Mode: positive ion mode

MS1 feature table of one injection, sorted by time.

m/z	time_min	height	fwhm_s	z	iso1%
536.519	16.43	5.9e1	4	-	-
591.561	16.43	4.3e1	15	-	-
362.924	16.43	3.7e1	6	-	-
393.303	16.43	1.6e1	5	-	-
428.423	16.43	1.2e1	5	-	-
638.639	16.44	5.7e1	7	1	55
510.495	16.44	4.9e1	2	-	-
609.613	16.44	4.9e1	7	-	-
565.539	16.44	4.6e1	9	-	-
673.646	16.44	3.2e1	7	-	-
525.514	16.44	2.8e1	8	-	-
139.987	16.44	2.8e1	6	-	-
143.067	16.44	2.7e1	8	-	-
693.694	16.44	2.3e1	3	-	-
105.954	16.44	1.2e1	14	-	-
650.649	16.45	5.6e1	5	-	-
621.611	16.45	4.4e1	8	-	-
600.536	16.45	4.4e1	28	-	-
553.539	16.45	4.0e1	2	-	-
659.628	16.45	2.8e1	6	-	-
730.699	16.45	2.4e1	5	1	67
793.548	16.46	4.5e1	6	-	-
413.268	16.46	3.8e1	5	-	-
537.514	16.46	2.9e1	8	-	-
702.684	16.46	2.9e1	3	-	-
744.571	16.46	1.6e1	5	-	-
505.434	16.46	1.4e1	3	-	-
243.939	16.46	1.2e1	6	-	-
110.016	16.46	1.0e1	3	-	-
562.522	16.46	6.9e1	8	-	-
619.590	16.46	4.6e1	7	-	-
666.658	16.46	4.0e1	5	-	-
690.693	16.46	3.7e1	4	-	-
686.649	16.46	3.3e1	3	-	-
658.619	16.47	5.2e1	13	-	-
642.586	16.47	5.0e1	15	-	-
645.609	16.47	2.7e1	4	-	-
484.464	16.47	2.3e1	5	-	-
487.360	16.47	1.8e1	7	-	-
471.333	16.47	1.4e1	3	-	-
773.750	16.47	1.3e1	5	-	-
749.522	16.48	4.6e1	4	-	-
870.740	16.48	1.4e1	5	-	-
633.604	16.49	3.9e1	9	-	-
702.673	16.49	2.7e1	8	-	-
689.654	16.49	2.3e1	8	-	-
545.479	16.49	1.6e1	3	-	-
713.658	16.49	1.2e1	6	-	-
616.566	16.50	6.7e1	5	-	-
397.322	16.50	6.0e1	4	-	-
607.586	16.50	5.1e1	11	-	-
579.548	16.50	4.9e1	10	-	-
813.508	16.50	4.9e1	5	-	-
570.585	16.50	4.2e1	4	-	-
688.663	16.50	3.7e1	4	-	-
634.855	16.50	2.6e1	7	-	-
493.445	16.50	1.3e1	4	-	-
1006.742	16.50	1.2e1	4	-	-
602.555	16.51	5.7e1	13	-	-
506.460	16.51	3.5e1	10	-	-
532.476	16.51	3.4e1	9	-	-
814.489	16.51	3.0e1	3	-	-
677.675	16.51	2.5e1	7	-	-
559.508	16.51	1.6e1	4	-	-
170.095	16.51	1.2e1	4	-	-
560.510	16.52	5.5e1	16	-	-
607.599	16.52	5.0e1	5	-	-
676.655	16.52	4.3e1	10	-	-
813.498	16.52	3.9e1	5	-	-
555.550	16.52	3.8e1	18	-	-
587.516	16.52	2.7e1	5	-	-
1199.763	16.52	2.7e1	4	-	-
614.560	16.52	3.9e1	4	-	-
700.663	16.52	3.0e1	5	-	-
701.685	16.52	2.4e1	2	-	-
507.458	16.52	2.0e1	7	-	-
650.638	16.53	6.7e1	20	-	-
522.488	16.53	5.8e1	8	1	46
609.604	16.53	5.5e1	20	-	-
546.496	16.53	3.9e1	12	-	-
398.329	16.53	2.1e1	6	-	-
497.485	16.53	1.9e1	11	-	-
530.469	16.53	1.9e1	7	-	-
522.494	16.54	4.3e1	3	-	-
103.957	16.54	3.0e1	14	-	-
478.429	16.54	1.5e1	6	-	-
559.373	16.54	1.5e1	4	-	-
411.301	16.54	1.2e1	5	-	-
661.471	16.55	5.0e1	5	-	-
656.594	16.55	4.2e1	5	-	-
575.513	16.55	3.9e1	5	-	-
539.528	16.55	3.4e1	5	-	-
584.494	16.55	2.4e1	5	-	-
143.063	16.55	2.0e1	4	-	-
327.252	16.55	1.6e1	4	-	-
530.833	16.55	1.5e1	11	-	-
498.892	16.56	3.6e1	6	-	-
401.921	16.56	2.2e1	4	-	-
646.613	16.57	6.1e1	5	-	-
577.540	16.57	3.5e1	11	-	-
668.605	16.57	2.6e1	5	-	-
541.537	16.57	2.5e1	7	-	-
684.645	16.57	2.2e1	4	-	-
510.494	16.58	4.9e1	16	-	-
666.674	16.58	3.9e1	3	-	-
651.656	16.58	2.9e1	7	-	-
661.632	16.58	2.6e1	6	-	-
693.705	16.58	2.0e1	3	-	-
393.298	16.58	1.4e1	3	-	-
610.618	16.59	6.4e1	13	-	-
362.926	16.59	5.8e1	12	-	-
586.517	16.59	4.1e1	5	-	-
514.532	16.59	2.2e1	3	-	-
503.419	16.59	1.3e1	4	-	-
406.326	16.60	6.7e1	29	-	-
638.647	16.60	5.5e1	13	-	-
498.886	16.60	3.0e1	5	-	-
518.466	16.60	2.7e1	12	-	-
487.356	16.60	2.4e1	3	-	-
530.830	16.60	2.2e1	8	-	-
341.261	16.60	2.2e1	6	-	-
468.450	16.60	1.6e1	8	-	-
143.959	16.60	1.3e1	7	-	-
772.772	16.60	9.1e0	4	-	-
526.526	16.61	4.9e1	9	-	-
603.549	16.61	4.2e1	15	-	-
706.694	16.61	3.0e1	4	-	-
542.556	16.61	2.9e1	5	-	-
527.537	16.61	2.6e1	5	-	-
701.666	16.61	2.5e1	5	-	-
670.603	16.61	2.2e1	3	-	-
470.473	16.61	1.5e1	4	-	-
143.066	16.62	2.6e1	18	-	-
484.475	16.62	2.2e1	4	-	-
838.821	16.62	2.2e1	6	-	-
401.939	16.62	2.2e1	4	-	-
669.588	16.62	1.9e1	4	-	-
529.403	16.62	6.6e1	3	-	-
520.479	16.62	5.1e1	14	-	-
664.665	16.62	4.7e1	5	-	-
614.566	16.62	4.4e1	4	-	-
553.541	16.62	4.2e1	17	-	-
494.472	16.62	3.8e1	5	-	-
561.516	16.62	3.1e1	5	-	-
770.823	16.62	2.9e1	3	-	-
511.505	16.62	2.0e1	5	-	-
102.071	16.62	1.2e1	3	-	-
624.629	16.63	5.9e1	10	-	-
265.959	16.63	5.9e1	12	-	-
581.565	16.63	5.0e1	7	-	-
652.656	16.63	4.7e1	7	-	-
586.527	16.63	4.3e1	3	-	-
607.592	16.64	5.4e1	4	-	-
623.615	16.64	5.1e1	12	-	-
485.372	16.64	4.8e1	6	-	-
633.607	16.64	4.1e1	6	-	-
663.653	16.64	3.8e1	11	-	-
703.668	16.64	1.8e1	3	-	-
522.496	16.65	4.8e1	4	-	-
686.647	16.65	3.2e1	6	-	-
103.954	16.65	2.5e1	8	-	-
559.484	16.65	2.2e1	3	-	-
707.705	16.65	1.7e1	5	-	-
217.097	16.65	1.3e1	6	-	-
569.581	16.66	3.0e1	4	-	-
682.609	16.66	2.5e1	4	-	-
533.471	16.66	2.0e1	8	-	-
102.092	16.66	1.9e1	5	-	-
587.510	16.67	2.9e1	5	-	-
482.465	16.67	2.9e1	5	-	-
492.448	16.67	2.1e1	5	-	-
619.425	16.67	1.5e1	3	-	-
591.562	16.68	4.2e1	9	-	-
637.639	16.68	3.5e1	5	-	-
279.154	16.68	3.0e1	2	-	-
699.618	16.68	1.5e1	5	-	-
617.132	16.68	1.1e1	3	-	-
635.619	16.68	3.6e1	3	-	-
548.514	16.69	6.1e1	8	-	-
660.623	16.69	5.6e1	4	-	-
574.515	16.69	4.3e1	3	-	-
497.483	16.69	1.9e1	6	-	-
707.475	16.69	1.7e1	4	-	-
105.951	16.69	1.4e1	5	-	-
783.561	16.70	4.2e1	4	1	54
560.510	16.70	4.1e1	4	-	-
741.865	16.70	1.2e1	4	-	-
147.934	16.70	1.2e1	7	-	-
170.093	16.70	1.1e1	4	-	-
139.985	16.70	1.0e1	4	-	-
658.616	16.71	5.4e1	10	-	-
565.538	16.71	4.6e1	3	-	-
614.558	16.71	3.7e1	4	-	-
549.511	16.71	3.6e1	4	-	-
692.700	16.71	3.5e1	3	-	-
556.569	16.71	3.4e1	3	-	-
715.686	16.71	1.6e1	5	-	-
261.136	16.71	1.3e1	4	-	-
748.756	16.71	1.2e1	4	-	-
624.193	16.72	5.4e1	7	-	-
625.185	16.72	4.6e1	6	-	-
595.586	16.72	4.4e1	5	-	-
371.305	16.72	3.3e1	3	-	-
601.541	16.72	2.9e1	10	-	-
665.661	16.72	2.2e1	6	-	-
802.780	16.72	1.9e1	10	-	-
663.461	16.72	1.8e1	3	-	-
673.873	16.72	1.7e1	6	-	-
507.469	16.72	1.4e1	4	-	-
532.467	16.73	3.2e1	12	-	-
626.180	16.73	2.6e1	4	-	-
647.611	16.73	4.1e1	15	-	-
660.633	16.74	5.7e1	6	-	-
522.500	16.74	4.9e1	3	-	-
482.456	16.74	2.8e1	12	-	-
654.603	16.74	2.8e1	4	-	-
534.492	16.75	5.0e1	17	-	-
633.595	16.75	3.6e1	5	-	-
770.822	16.75	3.3e1	11	-	-
555.559	16.75	3.1e1	10	-	-
677.658	16.75	2.9e1	7	-	-
528.543	16.75	2.2e1	8	-	-
107.964	16.75	1.3e1	4	-	-
499.500	16.75	1.3e1	7	-	-
624.628	16.76	6.9e1	4	1	41
616.575	16.76	5.7e1	5	-	-
581.572	16.76	5.2e1	8	-	-
567.551	16.76	4.6e1	9	-	-
605.565	16.76	4.1e1	5	-	-
634.869	16.76	3.8e1	7	-	-
496.479	16.76	3.7e1	7	-	-
584.599	16.76	2.7e1	11	-	-
541.541	16.76	2.2e1	7	-	-
587.533	16.76	2.2e1	5	-	-
605.876	16.76	1.5e1	5	-	-
621.603	16.77	5.2e1	16	-	-
362.924	16.77	5.1e1	7	-	-
940.584	16.77	2.9e1	3	-	-
542.548	16.77	2.5e1	10	-	-
516.442	16.77	1.6e1	4	-	-
809.832	16.77	1.4e1	3	-	-
630.586	16.78	6.6e1	16	-	-
525.518	16.78	2.9e1	7	-	-
469.919	16.78	2.9e1	4	-	-
629.571	16.78	2.6e1	6	-	-
694.715	16.78	2.3e1	5	-	-
513.520	16.78	2.0e1	3	-	-
655.594	16.78	1.7e1	4	-	-
421.324	16.78	1.6e1	9	-	-
609.603	16.79	4.7e1	12	-	-
700.682	16.79	4.2e1	3	-	-
730.730	16.79	1.3e1	4	-	-
600.542	16.79	4.7e1	6	-	-
870.749	16.79	2.0e1	4	-	-
326.869	16.79	1.6e1	9	-	-
197.976	16.79	1.6e1	6	-	-
683.615	16.79	1.6e1	4	-	-
588.538	16.80	6.2e1	33	-	-
593.580	16.80	4.7e1	7	-	-
589.532	16.80	3.8e1	11	-	-
498.497	16.80	3.4e1	3	-	-
705.691	16.80	2.1e1	3	-	-
457.318	16.80	1.5e1	4	-	-
273.163	16.80	1.1e1	2	-	-
522.492	16.81	6.0e1	6	-	-
674.644	16.81	5.1e1	7	-	-
605.570	16.81	3.9e1	5	-	-
675.657	16.81	2.9e1	4	-	-
707.477	16.81	2.2e1	5	-	-
338.334	16.81	2.1e1	4	-	-
751.508	16.81	1.6e1	4	-	-
554.558	16.82	6.1e1	11	-	-
628.566	16.82	5.3e1	12	-	-
522.501	16.82	5.1e1	4	-	-
511.499	16.82	2.8e1	15	-	-
613.534	16.82	2.7e1	5	-	-
707.717	16.82	1.4e1	3	-	-
664.656	16.83	6.5e1	12	-	-
660.623	16.83	5.4e1	6	-	-
658.618	16.83	5.1e1	4	-	-
692.697	16.83	4.5e1	6	-	-
539.527	16.83	3.7e1	13	-	-
718.699	16.83	2.5e1	6	-	-
729.709	16.83	1.1e1	3	-	-
661.634	16.84	4.7e1	4	-	-
690.673	16.84	3.9e1	7	-	-
514.525	16.84	2.8e1	6	-	-
665.670	16.84	2.6e1	5	-	-
693.679	16.84	2.3e1	4	-	-
763.501	16.84	2.0e1	5	-	-
728.657	16.84	1.5e1	4	-	-
745.727	16.84	9.5e0	3	-	-
610.618	16.85	6.6e1	11	-	-
526.527	16.85	5.9e1	6	-	-
565.532	16.85	5.4e1	7	-	-
674.653	16.85	5.3e1	4	-	-
548.514	16.85	5.0e1	8	-	-
572.494	16.85	2.8e1	3	-	-
663.443	16.85	2.1e1	7	-	-
509.468	16.85	1.6e1	4	-	-
676.660	16.85	5.5e1	12	-	-
510.493	16.85	4.4e1	4	-	-
631.585	16.85	3.9e1	8	-	-
666.669	16.85	3.9e1	5	-	-
570.575	16.85	3.9e1	4	-	-
415.274	16.85	1.5e1	4	-	-
486.492	16.85	1.2e1	4	-	-
524.510	16.86	6.3e1	10	-	-
648.637	16.86	6.3e1	3	-	-
616.566	16.86	6.0e1	8	-	-
600.534	16.86	4.6e1	9	-	-
688.665	16.86	4.1e1	4	-	-
563.531	16.86	3.9e1	4	-	-
525.506	16.86	3.1e1	3	-	-
663.652	16.86	3.0e1	4	-	-
541.542	16.86	2.4e1	4	-	-
612.628	16.86	2.4e1	2	-	-
691.684	16.86	1.9e1	6	-	-
464.423	16.86	1.9e1	3	-	-
712.668	16.86	1.9e1	4	-	-
466.429	16.86	1.8e1	5	-	-
359.242	16.86	1.2e1	4	-	-
574.517	16.87	5.9e1	6	-	-
518.468	16.87	2.7e1	5	-	-
527.539	16.87	2.3e1	5	-	-
569.571	16.88	3.3e1	5	-	-
706.689	16.88	3.1e1	3	-	-
399.304	16.88	2.9e1	7	-	-
701.656	16.88	2.1e1	4	-	-
645.599	16.89	3.3e1	7	-	-
556.573	16.89	3.2e1	7	-	-
661.624	16.89	3.1e1	5	-	-
484.478	16.89	2.6e1	8	-	-
482.470	16.89	2.3e1	7	-	-
605.891	16.89	1.7e1	4	-	-
598.820	16.89	1.5e1	4	-	-
588.538	16.90	6.7e1	10	-	-
664.665	16.90	5.5e1	5	-	-
597.604	16.90	5.1e1	15	-	-
406.320	16.90	4.3e1	4	-	-
670.610	16.90	3.5e1	7	-	-
544.479	16.90	3.0e1	8	-	-
480.444	16.90	2.4e1	4	-	-
530.456	16.90	2.4e1	5	-	-
102.090	16.90	2.2e1	5	-	-
802.773	16.90	2.0e1	5	-	-
550.177	16.90	5.9e1	4	-	-
642.587	16.90	5.1e1	18	-	-
567.560	16.90	4.9e1	10	-	-
581.580	16.90	4.7e1	3	-	-
551.521	16.90	4.1e1	6	-	-
720.719	16.90	2.9e1	16	-	-
488.387	16.90	1.5e1	7	-	-
542.107	16.91	6.8e1	6	-	-
265.960	16.91	6.3e1	21	-	-
650.651	16.91	6.3e1	3	-	-
543.115	16.91	5.1e1	7	-	-
508.482	16.91	4.1e1	12	-	-
535.486	16.91	3.4e1	10	-	-
518.460	16.91	2.9e1	3	-	-
498.498	16.91	2.9e1	8	-	-
561.504	16.91	2.9e1	5	-	-
129.986	16.91	2.8e1	33	-	-
504.436	16.91	1.7e1	5	-	-
695.719	16.91	1.3e1	7	-	-
566.874	16.92	4.7e1	7	-	-
591.559	16.92	4.4e1	5	-	-
589.541	16.92	3.5e1	6	-	-
551.173	16.92	3.5e1	4	-	-
570.590	16.92	3.5e1	6	-	-
469.923	16.92	3.3e1	10	-	-
542.557	16.92	3.0e1	7	-	-
401.941	16.92	2.2e1	13	-	-
500.512	16.92	2.1e1	4	-	-
870.761	16.92	1.6e1	5	-	-
668.601	16.93	3.0e1	6	1	50
639.648	16.93	2.8e1	8	-	-
143.064	16.93	2.6e1	2	-	-
497.483	16.93	2.4e1	3	-	-
401.928	16.93	2.1e1	5	-	-
614.558	16.94	4.6e1	6	-	-
496.477	16.94	3.2e1	6	-	-
547.484	16.94	3.1e1	3	-	-
675.650	16.94	2.8e1	6	-	-
492.445	16.94	2.6e1	9	-	-
744.742	16.94	1.7e1	4	-	-
660.631	16.95	5.6e1	7	-	-
619.586	16.95	4.1e1	4	-	-
579.569	16.95	3.6e1	3	-	-
741.849	16.95	1.8e1	5	-	-
359.233	16.95	1.3e1	5	-	-
938.735	16.95	1.3e1	5	-	-
660.639	16.96	6.6e1	8	-	-
574.526	16.96	6.1e1	6	-	-
688.663	16.96	3.8e1	7	-	-
558.489	16.96	3.0e1	11	-	-
243.936	16.96	1.7e1	6	-	-
686.421	16.96	1.2e1	4	-	-
664.654	16.96	5.5e1	3	-	-
487.361	16.96	3.4e1	5	-	-
